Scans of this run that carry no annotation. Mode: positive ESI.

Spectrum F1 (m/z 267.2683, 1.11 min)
(98.972,23);(109.099,24);(116.933,30);(123.115,26);(131.000,31);(132.002,23);(134.937,36);(162.934,26);(170.956,28);(179.076,23);(182.940,30);(184.955,26);(198.927,36);(200.951,32);(212.948,27);(213.917,33);(218.939,26);(218.979,22);(230.932,32);(234.950,100);(236.949,17);(237.954,15);(249.967,42);(252.947,23);(254.941,21)

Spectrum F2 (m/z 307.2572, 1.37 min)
(105.016,57);(111.984,46);(136.998,27);(137.014,46);(141.055,35);(148.917,20);(165.961,52);(170.940,37);(171.034,44);(194.951,34);(196.936,36);(198.934,42);(201.094,17);(202.974,42);(203.034,10);(211.073,48);(215.126,68);(216.938,100);(228.887,49);(230.930,26);(234.953,21);(246.110,10);(247.223,12);(252.966,45);(254.925,42);(254.950,29);(260.972,28);(263.904,83);(264.906,39);(265.049,23);(272.963,40);(280.913,26);(280.996,13);(281.910,28);(287.144,13);(300.912,13)

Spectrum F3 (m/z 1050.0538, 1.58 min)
(129.052,100);(130.056,18);(130.159,18);(135.867,7);(227.808,6);(401.907,5);(486.168,10);(918.606,10);(943.967,9);(944.032,5);(1023.982,11)

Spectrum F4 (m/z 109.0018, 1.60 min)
(105.397,100)

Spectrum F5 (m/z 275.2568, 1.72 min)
(46.941,39);(98.001,44);(120.955,52);(128.895,47);(131.001,47);(134.943,19);(136.933,36);(155.922,41);(158.942,43);(162.934,37);(165.024,48);(166.040,39);(184.992,33);(190.964,37);(194.915,41);(198.931,93);(198.956,45);(200.925,40);(204.909,43);(212.920,36);(213.923,57);(216.956,57);(217.009,10);(218.947,100);(229.935,34);(230.926,15);(233.909,53);(234.949,59);(235.952,56);(242.808,18);(253.979,45);(254.918,39);(270.919,41);(272.927,30)

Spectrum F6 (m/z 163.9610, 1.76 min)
(88.953,60);(97.989,49);(104.985,51);(105.073,32);(106.965,96);(107.965,55);(111.068,39);(115.965,69);(118.964,32);(119.049,47);(120.946,30);(120.968,43);(121.014,9);(122.060,41);(124.971,48);(125.062,9);(126.967,53);(127.941,27);(130.006,44);(132.984,20);(133.003,7);(133.976,52);(134.976,56);(137.056,39);(137.150,10);(139.001,55);(142.981,100);(143.189,28);(148.020,51);(151.996,54);(152.951,30);(156.960,35);(157.022,8)

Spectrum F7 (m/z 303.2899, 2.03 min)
(106.093,35);(131.001,69);(152.959,31);(171.029,35);(173.004,44);(177.006,25);(194.904,40);(197.973,42);(198.881,46);(198.926,83);(207.992,40);(209.870,32);(210.871,34);(216.265,15);(220.935,80);(222.944,46);(234.954,14);(245.893,51);(251.974,63);(254.890,62);(260.940,47);(263.902,100);(265.901,45);(300.891,55)

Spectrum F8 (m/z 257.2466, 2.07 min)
(96.994,56);(100.074,29);(109.099,43);(130.999,40);(138.973,43);(145.016,49);(149.013,34);(149.131,42);(149.902,76);(152.954,52);(158.927,38);(161.937,30);(163.028,42);(168.926,33);(172.865,36);(179.987,40);(184.971,30);(185.911,49);(193.900,42);(194.911,37);(196.906,33);(198.007,42);(198.912,60);(200.064,44);(200.931,100);(202.924,37);(216.936,41);(218.929,36);(218.951,47);(234.941,33);(234.946,69);(235.946,38);(237.942,47);(248.936,31);(252.955,38);(254.950,35)

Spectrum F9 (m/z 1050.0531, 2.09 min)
(59.085,14);(129.053,100);(130.051,8);(130.160,16);(818.626,14);(843.868,24);(847.784,2);(884.727,15);(891.193,15);(905.039,19);(944.016,20);(944.998,12)

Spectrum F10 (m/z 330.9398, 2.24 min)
(83.094,18);(95.082,100);(177.005,55);(191.938,59);(202.889,59);(214.913,70);(219.053,73);(244.942,88);(250.939,84);(264.897,75);(272.884,93);(273.097,75);(274.183,88);(276.907,34);(277.056,79);(278.007,30);(278.906,80);(283.975,54);(295.926,70);(296.858,82);(303.190,82);(312.880,80);(312.929,57);(313.021,52);(327.154,84);(329.189,70)

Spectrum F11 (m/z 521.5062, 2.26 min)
(278.176,31);(282.917,32);(322.891,36);(326.097,25);(356.841,33);(371.369,29);(375.902,40);(377.879,19);(378.912,36);(390.875,32);(395.478,42);(414.801,35);(416.812,36);(429.149,24);(442.490,38);(442.986,54);(443.503,59);(447.841,44);(448.839,25);(448.898,28);(451.474,88);(451.996,87);(454.821,35);(465.861,32);(475.821,23);(482.312,45);(486.866,28);(488.689,31);(492.473,42);(498.494,90);(499.009,40);(499.489,20);(499.543,19);(507.493,100);(519.018,46);(519.317,40)

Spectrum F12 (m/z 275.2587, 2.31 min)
(45.982,29);(100.999,17);(105.898,14);(107.082,28);(116.927,41);(128.944,14);(134.946,31);(144.927,23);(149.014,46);(152.949,41);(162.944,28);(165.030,27);(167.937,36);(168.916,28);(170.961,22);(176.931,34);(181.056,31);(188.971,41);(191.941,51);(194.918,50);(195.896,41);(196.922,28);(197.996,24);(198.930,35);(199.940,44);(201.199,22);(212.892,16);(212.917,29);(216.940,100);(218.903,39);(222.947,41);(228.956,13);(230.932,30);(234.936,30);(234.957,38);(269.919,45)

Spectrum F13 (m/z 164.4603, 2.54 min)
(65.095,41);(88.949,26);(97.958,31);(99.956,34);(110.067,24);(115.972,34);(116.024,26);(116.936,26);(123.002,26);(124.973,78);(125.974,29);(132.007,36);(133.979,100);(134.937,34);(141.928,17);(142.984,47);(143.983,36);(145.088,9);(145.966,18);(151.041,33);(151.134,15);(152.946,26);(153.949,23)

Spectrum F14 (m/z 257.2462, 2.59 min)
(107.996,55);(116.930,100);(117.095,76);(118.046,55);(128.919,53);(131.004,48);(134.943,51);(149.014,47);(149.906,55);(154.888,40);(154.960,35);(156.972,31);(158.924,36);(165.981,33);(166.977,48);(167.914,49);(168.921,40);(170.959,46);(174.983,31);(178.908,49);(185.924,41);(194.901,37);(198.004,46);(198.914,58);(200.927,40);(200.999,42);(201.912,60);(212.910,33);(215.935,68);(217.936,31);(218.888,44);(218.962,40);(234.936,98);(236.944,75);(248.939,45);(252.947,35)

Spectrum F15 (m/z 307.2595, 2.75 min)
(133.975,43);(134.950,31);(137.012,33);(152.954,30);(153.008,38);(180.946,24);(200.934,16);(202.943,11);(205.054,25);(216.889,29);(216.942,42);(227.890,50);(229.884,20);(232.955,35);(234.952,30);(236.946,24);(239.885,24);(242.904,31);(245.886,21);(246.254,23);(246.891,36);(248.939,31);(258.907,37);(263.903,100);(264.907,27);(265.898,36);(281.921,28);(286.939,39)

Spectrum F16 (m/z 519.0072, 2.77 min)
(139.144,58);(200.959,54);(223.072,36);(330.848,48);(356.883,37);(359.884,57);(363.121,46);(381.914,43);(382.926,42);(383.864,57);(386.470,76);(395.476,49);(395.980,39);(404.848,39);(419.346,40);(424.482,57);(424.973,40);(426.882,43);(430.890,42);(442.457,50);(442.988,57);(444.950,51);(451.486,100);(451.523,60);(452.500,87);(452.830,35);(460.984,45);(463.498,50);(480.489,53);(480.981,43);(498.492,49);(499.516,64);(500.045,52);(507.498,53);(507.989,46);(517.288,36)

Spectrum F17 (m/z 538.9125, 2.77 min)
(115.966,35);(249.935,60);(340.021,34);(357.236,31);(369.891,47);(373.407,43);(391.363,46);(395.483,84);(396.040,21);(404.480,42);(404.980,45);(406.895,32);(410.837,36);(424.473,44);(426.989,45);(428.856,100);(428.911,24);(429.854,26);(430.853,36);(435.336,30);(442.481,39);(442.984,42);(446.865,42);(451.316,35);(451.478,50);(451.508,52);(451.988,42);(456.906,64);(462.856,39);(464.883,24);(465.861,26);(477.142,38);(492.288,40);(498.494,38);(507.501,39);(509.905,29)

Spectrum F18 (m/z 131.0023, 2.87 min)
(116.933,100);(117.931,47)

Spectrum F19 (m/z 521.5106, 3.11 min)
(95.010,38);(96.017,33);(187.809,46);(296.187,20);(299.059,41);(323.935,29);(339.189,32);(376.847,21);(387.849,44);(395.976,51);(410.861,28);(416.906,28);(424.486,36);(424.974,26);(425.482,28);(426.895,26);(428.841,44);(432.858,19);(436.390,28);(442.485,38);(442.982,38);(447.816,23);(451.487,100);(452.512,25);(474.824,37);(481.003,43);(483.195,23);(484.854,26);(485.853,20);(488.891,28);(489.494,23);(498.495,56);(498.987,32);(500.504,36);(507.501,19);(507.998,29)

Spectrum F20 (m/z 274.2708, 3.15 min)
(50.001,28);(90.867,38);(129.974,16);(134.940,49);(150.048,24);(152.949,25);(159.030,8);(174.984,24);(182.926,20);(191.003,18);(192.912,21);(192.960,30);(195.045,26);(198.931,32);(201.182,7);(212.923,23);(213.074,11);(216.944,20);(217.944,23);(218.950,24);(226.115,27);(230.926,12);(233.019,19);(234.950,100);(236.955,34);(238.971,16);(248.933,27);(274.269,14)

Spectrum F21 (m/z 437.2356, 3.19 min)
(128.951,15);(147.039,6);(211.197,13);(280.856,13);(282.088,12);(284.864,10);(286.969,6);(310.829,14);(314.857,8);(323.874,11);(328.879,7);(329.164,8);(332.859,10);(336.906,3);(338.215,7);(347.176,12);(347.299,4);(360.858,5);(363.868,10);(368.870,9);(373.845,7);(395.205,8);(396.879,4);(404.211,6);(416.869,8);(417.856,7);(421.201,5);(432.510,2);(432.770,9);(437.231,100)

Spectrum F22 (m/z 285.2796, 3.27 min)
(98.980,49);(111.079,29);(130.999,43);(134.946,27);(144.997,35);(149.128,36);(152.959,20);(176.897,47);(178.921,31);(184.949,46);(186.915,36);(188.086,59);(190.986,8);(198.920,23);(201.918,28);(206.969,33);(207.004,31);(214.931,29);(215.885,28);(218.938,42);(223.940,39);(225.075,24);(226.914,31);(230.926,41);(234.952,100);(235.946,49);(236.943,34);(244.943,37);(245.808,10);(251.910,13);(259.012,10);(269.917,40)

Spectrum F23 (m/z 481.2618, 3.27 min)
(208.940,34);(217.939,28);(243.028,44);(260.975,31);(283.931,41);(294.000,51);(299.192,34);(308.931,41);(310.089,30);(313.200,44);(328.901,55);(344.923,46);(349.865,50);(350.870,32);(355.914,47);(360.344,28);(381.471,50);(387.234,38);(412.850,39);(412.996,16);(416.236,32);(419.998,5);(427.852,40);(432.820,13);(435.202,31);(437.255,18);(450.006,24);(460.860,32);(464.295,41);(466.878,45);(481.262,100)

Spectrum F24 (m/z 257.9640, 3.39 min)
(106.961,29);(115.970,40);(129.048,20);(131.001,30);(134.934,29);(137.129,22);(163.027,30);(164.966,45);(167.023,26);(169.019,28);(170.018,9);(170.963,36);(179.043,24);(182.002,38);(187.955,30);(188.974,23);(190.983,21);(195.065,26);(198.917,38);(198.940,45);(200.984,28);(201.007,10);(202.923,19);(203.005,28);(214.001,29);(215.085,28);(216.941,23);(234.935,100);(235.952,30);(236.938,32);(237.102,16);(238.955,25);(239.275,15);(248.933,28);(252.950,51);(256.263,27)

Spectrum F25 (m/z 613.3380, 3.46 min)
(398.831,42);(413.870,12);(428.342,39);(460.886,39);(472.794,30);(504.078,40);(516.877,28);(523.796,28);(529.108,25);(538.394,19);(549.243,22);(590.767,28);(594.884,4);(613.346,100)

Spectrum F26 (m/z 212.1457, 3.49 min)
(67.906,35);(91.058,38);(100.991,26);(106.959,41);(107.084,38);(108.091,33);(112.990,32);(115.963,41);(124.971,50);(125.149,11);(127.966,32);(131.003,25);(133.976,100);(136.947,47);(140.921,24);(140.963,29);(142.982,33);(156.960,28);(158.934,23);(161.098,22);(163.958,32);(163.981,30);(168.923,22);(168.967,44);(169.019,17);(169.941,21);(170.959,7);(174.982,29);(184.160,23);(186.964,26);(194.113,34);(199.923,26)

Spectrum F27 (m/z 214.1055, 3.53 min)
(97.961,100);(104.960,59);(106.961,74);(107.082,70);(107.957,74);(115.969,70);(120.951,35);(122.950,78);(123.113,90);(125.936,49);(125.967,67);(125.983,12);(133.977,78);(134.134,17);(135.941,71);(137.964,28);(141.971,84);(142.982,62);(143.981,70);(144.970,87);(145.949,58);(149.965,61);(151.932,83);(156.967,25);(161.980,70);(170.965,87);(174.971,51);(194.912,57);(205.054,48)

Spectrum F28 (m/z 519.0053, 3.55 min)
(171.031,23);(252.049,28);(290.911,35);(321.116,31);(343.996,43);(352.855,31);(373.876,29);(379.884,24);(386.972,37);(395.461,36);(395.992,43);(416.934,28);(424.469,34);(424.506,41);(424.977,36);(441.896,25);(442.486,54);(451.493,44);(451.979,42);(456.812,39);(460.492,36);(460.992,43);(463.879,26);(474.832,28);(475.092,25);(475.288,40);(480.989,29);(481.936,28);(483.190,24);(483.991,50);(489.492,38);(498.500,35);(498.998,31);(502.886,24);(507.494,100);(507.970,36)

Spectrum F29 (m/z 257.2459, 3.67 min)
(65.963,48);(71.940,37);(106.963,48);(112.921,46);(131.003,36);(133.989,8);(148.934,15);(149.087,42);(151.957,29);(153.086,9);(156.974,41);(158.926,40);(158.967,12);(166.017,52);(170.964,42);(178.926,31);(179.987,49);(183.908,38);(194.904,29);(197.998,44);(198.914,47);(199.927,42);(200.922,40);(201.907,27);(202.915,55);(214.989,34);(216.930,58);(218.932,37);(226.064,34);(234.935,47);(234.942,71);(236.951,100);(237.976,24);(238.946,31);(254.934,25);(254.957,80)

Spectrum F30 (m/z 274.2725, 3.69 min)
(102.093,39);(106.080,29);(131.000,73);(133.126,22);(134.969,50);(136.959,44);(137.012,15);(149.014,27);(152.947,40);(155.934,45);(158.922,61);(168.918,31);(169.102,31);(170.964,35);(171.005,8);(180.950,35);(181.921,34);(194.909,32);(194.937,40);(198.927,43);(201.047,10);(201.777,10);(210.943,24);(211.055,29);(212.917,36);(212.975,57);(214.205,29);(216.909,24);(216.940,42);(216.974,60);(230.041,35);(230.249,40);(233.918,45);(234.954,100);(235.949,27);(256.261,62)

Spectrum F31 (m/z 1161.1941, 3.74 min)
(106.947,13);(161.020,10);(186.915,13);(240.191,100);(241.193,51);(242.802,9);(552.828,21);(632.918,22);(841.574,8);(944.031,12);(983.093,8);(1013.836,12);(1080.475,11);(1115.928,23)

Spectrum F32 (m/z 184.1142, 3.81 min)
(88.952,55);(95.029,43);(97.956,66);(98.959,14);(102.971,39);(106.962,100);(115.968,56);(118.940,45);(120.959,83);(124.976,60);(133.980,48);(134.858,36);(134.946,69);(134.981,58);(136.942,50);(138.954,39);(142.985,41);(143.001,30);(152.954,31);(154.977,46);(156.973,31);(161.904,56);(164.963,50);(168.928,50);(174.987,42)

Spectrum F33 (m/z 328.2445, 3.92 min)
(65.060,7);(103.082,56);(118.001,26);(156.892,34);(160.952,19);(165.065,32);(168.978,50);(174.984,51);(177.027,22);(199.088,53);(208.966,59);(215.199,47);(220.020,23);(236.909,39);(243.056,40);(260.930,33);(263.901,14);(264.916,20);(265.124,26);(267.919,27);(273.035,56);(273.739,11);(276.924,62);(306.889,53);(313.211,39);(328.249,100)

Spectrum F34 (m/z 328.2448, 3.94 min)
(113.094,21);(149.009,42);(155.002,19);(158.929,33);(177.000,23);(177.925,35);(192.071,63);(192.979,52);(197.883,24);(209.058,38);(223.033,32);(232.961,33);(240.961,58);(250.080,37);(252.915,22);(254.957,39);(257.108,24);(269.925,49);(271.067,30);(282.773,34);(283.084,32);(285.065,57);(292.899,42);(295.198,51);(313.200,46);(323.223,17);(328.241,100)

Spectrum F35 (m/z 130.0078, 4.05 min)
(94.076,87);(116.932,100)

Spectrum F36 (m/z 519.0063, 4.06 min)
(167.034,45);(279.076,41);(305.953,38);(362.840,48);(368.977,45);(372.880,41);(380.986,36);(390.859,52);(391.426,34);(404.490,57);(405.231,53);(410.872,34);(411.893,43);(424.227,43);(424.472,72);(424.514,42);(428.832,51);(438.895,35);(442.481,100);(442.967,50);(443.993,44);(444.848,34);(451.490,85);(452.004,61);(452.402,38);(466.874,47);(480.191,38);(485.861,42);(498.485,44);(498.991,48);(506.828,49);(507.437,44);(507.486,85);(516.497,66);(516.777,54);(517.288,38)

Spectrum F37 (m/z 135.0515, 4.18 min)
(92.907,58);(105.056,100);(106.064,81);(106.965,79);(118.057,77);(120.937,50);(121.091,79)

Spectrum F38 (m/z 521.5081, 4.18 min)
(133.083,48);(249.926,44);(313.182,32);(338.976,40);(370.863,34);(374.030,32);(379.818,36);(380.904,43);(387.477,32);(388.891,31);(393.155,62);(395.996,38);(409.366,38);(414.999,42);(416.873,46);(423.715,34);(424.475,48);(441.131,40);(442.480,44);(442.527,58);(442.829,44);(443.004,52);(451.487,91);(464.891,44);(474.798,31);(480.468,43);(480.985,32);(484.853,34);(489.502,44);(498.486,100);(498.520,45);(498.996,43);(505.937,39);(507.016,49);(507.491,38);(508.020,49)

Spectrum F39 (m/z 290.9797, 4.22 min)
(113.003,47);(134.946,31);(144.191,45);(149.009,37);(151.996,24);(187.065,22);(193.955,46);(201.077,31);(214.910,26);(215.062,28);(215.946,30);(222.914,28);(227.829,6);(228.231,100);(228.953,26);(229.231,55);(239.934,40);(242.246,82);(244.133,40);(246.972,31);(248.952,35);(250.933,18);(254.201,28);(259.236,8);(260.063,25);(263.897,25);(271.886,28);(272.920,28);(281.994,15);(287.741,25);(288.708,9);(289.285,25)

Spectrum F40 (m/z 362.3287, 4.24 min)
(132.102,55);(144.834,19);(166.204,37);(173.053,42);(176.125,57);(212.068,35);(212.242,30);(212.915,10);(220.941,35);(222.072,20);(222.929,55);(225.189,48);(230.938,42);(238.252,38);(250.086,41);(252.040,43);(286.929,54);(296.871,51);(299.912,18);(300.291,100);(302.878,46);(304.972,54);(306.005,10);(314.666,14);(320.891,65);(323.158,31);(323.226,35);(323.344,34);(337.198,35);(339.382,55);(341.232,40);(356.713,11);(359.231,29);(360.250,27);(362.327,76)

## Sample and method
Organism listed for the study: Bryozoan and Tunicates
MS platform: maXis
Preparation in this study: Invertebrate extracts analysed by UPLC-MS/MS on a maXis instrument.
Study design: Extracts of bryozoan and tunicate invertebrates from a reef were profiled by UPLC-MS/MS for molecular networking.
Method: UPLC-MS/MS, maXis
Material: invertebrate extract (bryozoan or tunicate)
Study: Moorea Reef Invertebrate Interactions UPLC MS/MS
